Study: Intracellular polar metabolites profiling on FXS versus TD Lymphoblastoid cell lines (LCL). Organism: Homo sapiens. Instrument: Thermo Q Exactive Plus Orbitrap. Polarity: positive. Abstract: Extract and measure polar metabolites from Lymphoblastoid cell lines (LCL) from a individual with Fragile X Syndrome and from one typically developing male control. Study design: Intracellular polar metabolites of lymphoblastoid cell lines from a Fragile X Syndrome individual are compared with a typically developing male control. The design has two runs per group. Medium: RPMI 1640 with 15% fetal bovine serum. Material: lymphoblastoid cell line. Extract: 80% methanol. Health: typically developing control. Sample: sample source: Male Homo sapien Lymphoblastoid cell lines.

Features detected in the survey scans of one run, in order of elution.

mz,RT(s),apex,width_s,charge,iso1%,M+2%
703.932,639,4.4e4,13,-,-,-
703.642,639,3.5e4,10,-,-,-
130.164,639,3.2e4,70,-,-,-
74.099,639,3.0e4,17,-,-,-
188.128,639,2.7e4,29,-,-,-
621.945,640,1.2e5,19,-,-,-
222.116,640,9.8e4,106,-,-,-
212.085,640,7.1e4,54,-,-,-
78.865,640,6.2e4,10,-,-,-
143.049,640,2.4e4,10,-,-,-
711.933,642,4.9e4,10,-,-,-
122.097,642,2.9e4,26,-,-,-
712.505,643,6.6e4,15,-,-,-
590.089,643,4.8e4,10,-,-,-
89.108,643,3.1e4,25,-,-,-
140.071,643,2.8e4,6,-,-,-
712.362,645,1.3e5,15,-,-,-
248.076,645,8.8e4,12,-,-,-
830.754,645,5.5e4,22,-,-,-
358.233,645,3.4e4,103,-,-,-
302.196,645,2.7e4,10,-,-,-
307.083,646,4.3e5,12,2,27,-
635.142,646,1.5e5,15,1,27,-
523.972,646,1.2e5,17,1,26,-
712.219,646,1.1e5,20,-,-,-
208.100,646,1.1e5,394,-,-,-
277.103,646,8.1e4,10,-,-,-
712.648,646,5.9e4,12,-,-,-
712.792,646,5.6e4,16,-,-,-
308.082,646,3.9e4,7,-,-,-
212.128,646,3.7e4,61,-,-,-
181.122,646,2.5e4,28,-,-,-
669.079,647,8.0e4,13,1,51,53
484.117,647,3.3e4,6,-,-,-
564.998,647,3.2e4,12,-,-,-
205.155,647,3.2e4,10,-,-,-
186.076,647,2.8e4,17,-,-,-
429.279,647,2.4e4,23,-,-,-
198.149,647,2.1e4,13,-,-,-
547.972,649,4.2e5,15,1,27,17
72.081,649,3.8e5,32,-,-,-
164.128,649,1.5e5,23,-,-,-
524.956,649,5.5e4,13,-,-,-
147.055,649,3.6e4,26,-,-,-
198.124,649,3.5e4,13,-,-,-
171.138,649,2.2e4,17,-,-,-
563.949,649,2.0e4,6,-,-,-
388.181,650,3.8e5,96,1,16,-
194.085,650,1.9e5,407,-,-,-
506.944,650,1.4e5,13,1,31,-
263.087,650,1.4e5,13,-,-,-
257.153,650,1.3e5,192,-,-,-
530.034,650,1.1e5,19,-,-,-
712.076,650,9.0e4,19,-,-,-
604.922,650,8.8e4,16,-,-,-
212.085,650,7.7e4,25,-,-,-
212.086,650,7.3e4,17,-,-,-
290.269,650,2.9e4,100,-,-,-
81.070,650,2.5e4,9,-,-,-
176.092,650,2.3e4,17,-,-,-
506.959,652,1.6e5,22,-,-,-
626.904,652,5.4e4,15,-,-,-
267.173,652,5.2e4,103,-,-,-
623.192,652,4.2e4,16,-,-,-
245.077,652,3.9e4,10,-,-,-
174.149,652,3.4e4,58,-,-,-
112.095,652,2.7e4,20,-,-,-
190.126,652,2.0e4,12,-,-,-
249.072,653,1.6e5,12,-,-,-
444.031,653,1.5e5,25,-,-,-
212.106,653,8.1e4,149,-,-,-
204.123,653,3.3e4,34,-,-,-
200.201,653,2.8e4,22,-,-,-
377.229,653,2.0e4,19,-,-,-
831.088,655,4.7e4,19,-,-,-
528.941,655,4.6e4,25,-,-,-
244.024,655,4.2e4,12,-,-,-
300.202,655,2.8e4,76,-,-,-
142.939,656,1.0e5,12,-,-,-
183.965,656,4.7e4,10,-,-,-
617.948,656,4.1e4,9,-,-,-
357.924,656,3.7e4,9,-,-,-
164.921,656,2.9e4,9,-,-,-
236.149,656,2.8e4,13,-,-,-
300.974,658,3.9e4,10,-,-,-
223.180,659,3.2e4,70,-,-,-
288.253,659,3.1e4,85,-,-,-
383.217,659,2.9e4,42,-,-,-
211.133,659,2.3e4,10,-,-,-
143.040,659,2.2e4,12,-,-,-
437.345,661,3.7e4,9,-,-,-
195.088,661,3.4e4,108,-,-,-
143.049,661,2.8e4,19,-,-,-
133.086,661,2.8e4,31,-,-,-
482.405,661,2.3e4,7,-,-,-
272.222,661,2.2e4,13,-,-,-
245.136,662,1.5e5,6,-,-,-
365.049,662,5.5e4,10,-,-,-
129.139,662,3.6e4,10,-,-,-
97.065,662,3.1e4,25,-,-,-
209.138,662,2.5e4,28,-,-,-
94.046,663,4.4e4,305,-,-,-
241.184,663,2.6e4,9,-,-,-
75.094,663,2.1e4,15,-,-,-
384.967,665,4.8e4,20,-,-,-
153.102,665,2.8e4,12,-,-,-
222.149,665,2.6e4,9,-,-,-
142.026,665,2.5e4,9,-,-,-
603.938,666,5.7e4,17,-,-,-
522.988,666,3.5e4,12,-,-,-
354.007,666,3.3e4,12,-,-,-
79.022,666,2.9e4,31,-,-,-
214.253,666,2.7e4,16,-,-,-
438.379,666,2.4e4,15,-,-,-
505.959,668,1.2e5,15,-,-,-
505.975,668,8.7e4,17,-,-,-
546.987,668,7.8e4,15,-,-,-
130.164,668,4.0e4,101,-,-,-
256.030,668,3.4e4,6,-,-,-
529.050,668,3.1e4,9,-,-,-
105.074,668,2.9e4,15,-,-,-
171.157,668,2.7e4,26,-,-,-
133.061,668,2.3e4,6,-,-,-
201.160,668,2.3e4,9,-,-,-
297.057,669,9.4e4,13,-,-,-
322.992,669,8.5e4,17,-,-,-
331.007,669,4.1e4,12,-,-,-
236.998,669,3.9e4,15,-,-,-
176.143,669,3.1e4,55,-,-,-
184.170,669,3.0e4,45,-,-,-
137.096,669,2.9e4,17,-,-,-
285.181,669,2.7e4,19,-,-,-
140.143,669,2.5e4,36,-,-,-
177.127,669,2.4e4,22,-,-,-
295.227,669,2.1e4,7,-,-,-
73.085,669,2.1e4,12,-,-,-
114.092,671,4.2e5,52,-,-,-
341.003,671,8.5e4,17,-,-,-
362.985,671,5.8e4,23,-,-,-
130.155,671,3.2e4,28,-,-,-
204.008,671,3.0e4,12,-,-,-
147.055,671,2.7e4,9,-,-,-
155.081,671,2.4e4,25,-,-,-
200.201,671,2.3e4,9,-,-,-
167.013,672,2.9e4,29,-,-,-
192.123,672,2.7e4,22,-,-,-
171.139,672,2.5e4,20,-,-,-
220.178,672,2.2e4,16,-,-,-
606.084,674,5.4e4,13,-,-,-
228.196,674,2.9e4,35,-,-,-
527.957,675,2.8e4,10,-,-,-
116.053,675,2.1e4,15,-,-,-
316.961,677,3.2e4,34,-,-,-
160.133,677,2.5e4,22,-,-,-
203.223,677,2.3e4,16,-,-,-
140.021,677,2.2e4,12,-,-,-
112.051,678,1.5e5,256,-,-,-
212.086,678,5.1e4,36,-,-,-
169.097,678,2.2e4,7,-,-,-
300.983,680,1.1e5,101,-,-,-
126.128,680,3.1e4,15,-,-,-
322.274,680,2.6e4,13,-,-,-
213.123,680,2.5e4,15,-,-,-
216.123,680,2.3e4,32,-,-,-
143.154,680,2.0e4,7,-,-,-
129.139,681,3.5e4,38,-,-,-
297.916,681,3.0e4,22,-,-,-
139.075,681,3.0e4,26,-,-,-
194.139,681,2.9e4,12,-,-,-
306.093,682,1.1e5,9,-,-,-
351.151,682,5.1e4,10,-,-,-
172.146,682,3.9e4,57,-,-,-
131.082,682,2.6e4,23,-,-,-
300.892,682,2.5e4,15,-,-,-
228.123,682,2.2e4,9,-,-,-
213.148,682,2.0e4,19,-,-,-
151.087,684,3.1e4,13,-,-,-
170.092,684,2.7e4,47,-,-,-
103.956,684,2.2e4,16,-,-,-
183.975,685,5.8e4,90,-,-,-
125.082,685,3.2e4,41,-,-,-
188.092,685,2.7e4,15,-,-,-
401.898,685,2.3e4,12,-,-,-
225.149,685,2.2e4,16,-,-,-
147.055,687,2.9e4,13,-,-,-
159.116,687,2.8e4,38,-,-,-
211.133,687,2.7e4,16,-,-,-
87.045,688,4.3e5,28,-,-,-
379.916,688,6.5e4,90,-,-,-
305.136,688,3.8e4,35,-,-,-
458.848,688,3.2e4,35,-,-,-
252.144,688,3.0e4,45,-,-,-
186.222,688,2.9e4,51,-,-,-
436.866,688,2.5e4,22,-,-,-
150.113,688,2.4e4,12,-,-,-
115.087,690,4.0e5,25,-,-,-
221.186,690,1.0e5,18,-,-,-
241.184,690,2.9e4,31,-,-,-
240.925,690,2.7e4,16,-,-,-
222.149,690,2.4e4,16,-,-,-
154.134,690,2.0e4,22,-,-,-
177.087,691,5.9e4,20,-,-,-
280.162,691,3.0e4,19,-,-,-
429.279,691,2.4e4,29,-,-,-
200.165,691,2.3e4,15,-,-,-
72.081,693,4.0e5,44,-,-,-
369.249,693,2.4e5,20,1,23,-
424.102,693,6.5e4,12,-,-,-
828.756,693,4.4e4,15,-,-,-
382.865,693,3.0e4,22,-,-,-
302.196,693,2.9e4,58,-,-,-
526.431,693,2.6e4,19,-,-,-
187.144,693,1.9e4,20,-,-,-
117.074,694,1.2e5,25,-,-,-
203.062,694,3.3e4,92,-,-,-
138.066,694,3.3e4,83,-,-,-
133.086,696,2.9e4,19,-,-,-
116.090,696,2.5e4,12,-,-,-
185.077,696,2.3e4,13,-,-,-
228.123,697,2.4e4,29,-,-,-
122.060,697,2.3e4,12,-,-,-
151.075,698,2.7e4,19,-,-,-
200.201,698,2.7e4,50,-,-,-
73.085,698,2.3e4,15,-,-,-
185.129,700,1.1e5,23,-,-,-
357.250,700,1.1e5,18,-,-,-
179.129,700,5.3e4,16,-,-,-
224.165,700,3.5e4,101,-,-,-
282.243,700,2.9e4,29,-,-,-
309.227,700,2.2e4,16,-,-,-
306.075,701,2.8e4,9,-,-,-
200.237,701,2.8e4,19,-,-,-
79.022,701,2.6e4,7,-,-,-
208.133,701,2.6e4,36,-,-,-
360.150,701,2.2e4,23,-,-,-
124.044,703,3.7e4,28,-,-,-
237.169,703,2.4e4,35,-,-,-
114.111,706,3.5e4,108,-,-,-
567.962,706,2.7e4,12,-,-,-
140.143,706,2.7e4,15,-,-,-
109.065,706,2.3e4,12,-,-,-
665.927,706,2.3e4,13,-,-,-
203.184,706,2.0e4,12,-,-,-
586.994,707,8.7e4,16,-,-,-
545.982,707,8.3e4,16,-,-,-
563.978,707,8.2e4,16,-,-,-
643.944,707,4.9e4,20,-,-,-
216.123,707,2.5e4,6,-,-,-
709.647,709,3.9e4,16,-,-,-
621.318,709,3.1e4,12,-,-,-
121.076,709,2.6e4,28,-,-,-
189.135,709,2.4e4,18,-,-,-
173.129,710,3.7e4,82,-,-,-
212.165,710,3.6e4,143,-,-,-
236.149,710,3.0e4,51,-,-,-
286.958,710,2.5e4,19,-,-,-
113.060,710,2.4e4,19,-,-,-
316.961,710,2.3e4,26,-,-,-
144.102,712,1.9e5,25,-,-,-
130.164,712,4.1e4,66,-,-,-
422.036,712,3.2e4,7,-,-,-
74.099,713,3.5e4,32,-,-,-
207.138,713,3.2e4,72,-,-,-
177.127,713,3.1e4,28,-,-,-
246.243,713,3.0e4,77,-,-,-
152.082,713,2.6e4,13,-,-,-
120.081,713,2.6e4,18,-,-,-
157.029,713,2.3e4,28,-,-,-
405.009,715,4.1e4,9,-,-,-
130.155,715,3.8e4,15,-,-,-
377.229,715,3.6e4,19,-,-,-
168.066,715,2.2e4,12,-,-,-
598.068,716,4.2e4,9,-,-,-
215.094,716,3.4e4,41,-,-,-
212.128,716,3.2e4,22,-,-,-
73.085,716,2.8e4,22,-,-,-
171.138,716,2.3e4,19,-,-,-
155.081,716,2.2e4,38,-,-,-
243.158,717,7.0e4,15,-,-,-
79.022,717,2.6e4,10,-,-,-
251.164,717,2.1e4,18,-,-,-
105.034,719,3.1e4,25,-,-,-
192.062,719,2.9e4,80,-,-,-
143.049,719,2.8e4,42,-,-,-
260.011,719,2.5e4,35,-,-,-
309.227,719,2.3e4,12,-,-,-
140.071,720,2.2e4,15,-,-,-
137.096,722,3.3e4,123,-,-,-
221.074,722,3.2e4,37,-,-,-
227.164,722,2.8e4,29,-,-,-
389.345,722,2.5e4,9,-,-,-
205.004,723,4.0e4,286,-,-,-
236.164,723,2.5e4,25,-,-,-
119.090,725,3.6e4,82,-,-,-
244.191,725,3.5e4,53,-,-,-
284.961,725,2.7e4,7,-,-,-
458.848,725,2.7e4,32,-,-,-
482.405,725,2.6e4,10,-,-,-
225.185,725,2.2e4,9,-,-,-
199.108,725,2.0e4,12,-,-,-
124.044,726,3.7e4,54,-,-,-
297.916,726,3.5e4,41,-,-,-
158.922,726,2.9e4,72,-,-,-
282.243,726,2.1e4,15,-,-,-
245.136,728,2.8e5,9,-,-,-
289.162,728,2.7e5,6,-,-,-
217.105,728,1.2e5,7,-,-,-
262.907,728,1.1e5,80,-,-,-
261.110,728,7.7e4,26,-,-,-
305.136,728,6.1e4,35,-,-,-
74.072,728,6.1e4,29,-,-,-
157.080,728,5.1e4,58,-,-,-
112.095,728,3.9e4,57,-,-,-
261.131,728,3.8e4,22,-,-,-
122.097,728,3.5e4,80,-,-,-
246.243,728,3.2e4,139,-,-,-
200.237,728,2.9e4,25,-,-,-
103.095,728,2.8e4,23,-,-,-
322.274,728,2.5e4,25,-,-,-
377.229,728,2.4e4,13,-,-,-
140.143,728,2.2e4,10,-,-,-
322.965,729,4.6e4,82,-,-,-
303.921,731,5.3e4,80,-,-,-
358.233,731,3.4e4,99,-,-,-
281.939,731,3.4e4,80,-,-,-
204.087,731,2.9e4,15,-,-,-
210.149,731,2.7e4,51,-,-,-
186.912,731,2.5e4,19,-,-,-
110.097,731,2.5e4,15,-,-,-
236.149,731,2.4e4,22,-,-,-
222.920,732,3.5e4,53,-,-,-
828.421,734,5.2e4,25,-,-,-
313.176,734,3.0e4,34,-,-,-
197.009,734,2.5e4,20,-,-,-
255.097,735,9.6e4,32,-,-,-
120.973,735,4.0e4,53,-,-,-
221.017,735,3.9e4,99,-,-,-
229.236,735,2.8e4,26,-,-,-
148.112,735,2.1e4,13,-,-,-
142.948,736,2.9e5,314,-,-,-
102.055,736,3.0e4,25,-,-,-
401.898,736,2.5e4,25,-,-,-
299.949,736,2.5e4,12,-,-,-
160.133,736,2.4e4,42,-,-,-
142.052,736,2.2e4,9,-,-,-
178.086,738,3.2e4,7,-,-,-
204.123,738,2.8e4,66,-,-,-
152.057,739,8.0e4,82,-,-,-
127.123,739,4.0e4,153,-,-,-
241.184,739,3.1e4,25,-,-,-
123.117,739,3.0e4,77,-,-,-
91.030,739,2.7e4,25,-,-,-
188.092,739,2.7e4,60,-,-,-
103.956,739,2.6e4,32,-,-,-
177.102,741,3.5e5,50,-,-,-
215.094,741,3.2e4,9,-,-,-
155.082,741,2.8e4,9,-,-,-
184.170,741,2.5e4,28,-,-,-
212.087,742,4.9e4,50,-,-,-
216.123,742,3.1e4,22,-,-,-
146.092,742,2.5e4,19,-,-,-
181.031,744,3.2e4,22,-,-,-
180.904,744,3.1e4,7,-,-,-
153.102,744,3.0e4,72,-,-,-
260.997,744,2.4e4,18,-,-,-
113.060,744,2.3e4,16,-,-,-
151.087,745,3.7e4,91,-,-,-
228.196,745,3.5e4,67,-,-,-
209.138,745,3.2e4,15,-,-,-
223.169,745,2.4e4,25,-,-,-
204.087,745,2.4e4,25,-,-,-
213.148,745,2.2e4,20,-,-,-
220.925,747,3.2e4,44,-,-,-
227.164,747,2.8e4,19,-,-,-
109.065,747,2.7e4,7,-,-,-
200.201,747,2.7e4,25,-,-,-
482.405,747,2.6e4,10,-,-,-
284.961,747,2.3e4,10,-,-,-
284.185,747,2.1e4,12,-,-,-
147.984,748,3.0e4,9,-,-,-
146.165,748,2.9e4,10,-,-,-
186.222,748,2.7e4,41,-,-,-
112.112,750,3.3e4,38,-,-,-
138.066,750,3.1e4,57,-,-,-
302.196,750,3.1e4,41,-,-,-
184.170,750,2.5e4,20,-,-,-
140.143,750,2.4e4,7,-,-,-
104.104,751,4.6e4,29,-,-,-
330.073,751,4.1e4,104,-,-,-
827.921,751,3.8e4,13,-,-,-
104.111,751,3.3e4,10,-,-,-
73.085,751,3.1e4,26,-,-,-
74.099,751,3.1e4,10,-,-,-
237.169,751,2.7e4,15,-,-,-
246.181,753,3.6e5,18,1,15,-
365.105,753,1.8e5,34,1,13,-
191.103,753,4.1e4,18,-,-,-
224.128,753,3.4e4,136,-,-,-
155.082,753,2.8e4,10,-,-,-
121.076,753,2.8e4,22,-,-,-
